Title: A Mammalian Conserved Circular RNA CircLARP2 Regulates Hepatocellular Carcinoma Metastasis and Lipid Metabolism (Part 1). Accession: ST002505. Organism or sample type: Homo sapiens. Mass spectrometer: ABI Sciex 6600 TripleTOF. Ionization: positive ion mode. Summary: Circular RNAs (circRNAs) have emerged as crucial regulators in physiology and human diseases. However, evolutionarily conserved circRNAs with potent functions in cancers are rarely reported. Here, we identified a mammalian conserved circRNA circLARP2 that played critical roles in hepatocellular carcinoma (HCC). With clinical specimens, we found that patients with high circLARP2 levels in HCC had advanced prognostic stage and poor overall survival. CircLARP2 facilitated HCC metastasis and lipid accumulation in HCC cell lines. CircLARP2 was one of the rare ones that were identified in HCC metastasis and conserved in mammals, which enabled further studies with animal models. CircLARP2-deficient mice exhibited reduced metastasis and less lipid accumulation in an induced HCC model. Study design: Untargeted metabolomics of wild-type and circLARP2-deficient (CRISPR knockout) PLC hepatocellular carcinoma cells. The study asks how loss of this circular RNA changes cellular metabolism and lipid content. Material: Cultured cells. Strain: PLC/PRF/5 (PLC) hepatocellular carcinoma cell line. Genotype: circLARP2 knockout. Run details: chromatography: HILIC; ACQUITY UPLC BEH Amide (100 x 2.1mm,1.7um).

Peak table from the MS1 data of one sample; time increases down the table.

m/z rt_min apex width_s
970.514 5.14 8.0e3 5
1165.040 5.14 7.3e3 3
1093.522 5.14 6.6e3 4
1175.522 5.14 6.4e3 5
839.032 5.14 5.5e3 3
1003.040 5.14 5.4e3 3
878.525 5.14 5.2e3 8
1194.028 5.14 4.7e3 3
807.512 5.14 4.5e3 3
1107.018 5.14 4.3e3 4
1012.024 5.14 4.3e3 4
1124.544 5.14 3.8e3 3
1112.036 5.14 3.7e3 3
508.994 5.14 3.3e3 4
953.543 5.14 3.3e3 7
773.504 5.14 3.3e3 3
518.011 5.15 1.6e4 17
431.657 5.15 1.3e4 15
600.014 5.15 1.1e4 17
682.012 5.15 9.7e3 6
676.902 5.15 6.8e3 19
642.510 5.15 6.0e3 3
500.990 5.15 4.2e3 12
1056.012 5.15 3.9e3 5
679.512 5.16 1.0e4 13
928.024 5.16 7.3e3 17
582.989 5.16 2.8e3 7
595.151 5.18 1.1e4 15
520.035 5.18 9.9e3 4
638.510 5.18 7.9e3 13
684.037 5.18 7.5e3 3
925.355 5.18 3.7e3 7
828.998 5.18 2.6e3 11
881.265 5.18 2.1e3 9
1010.034 5.19 7.7e3 15
1092.033 5.19 5.4e3 13
922.139 5.19 5.0e3 12
1062.691 5.19 4.5e3 8
192.025 5.19 4.2e3 3
968.024 5.19 3.7e3 11
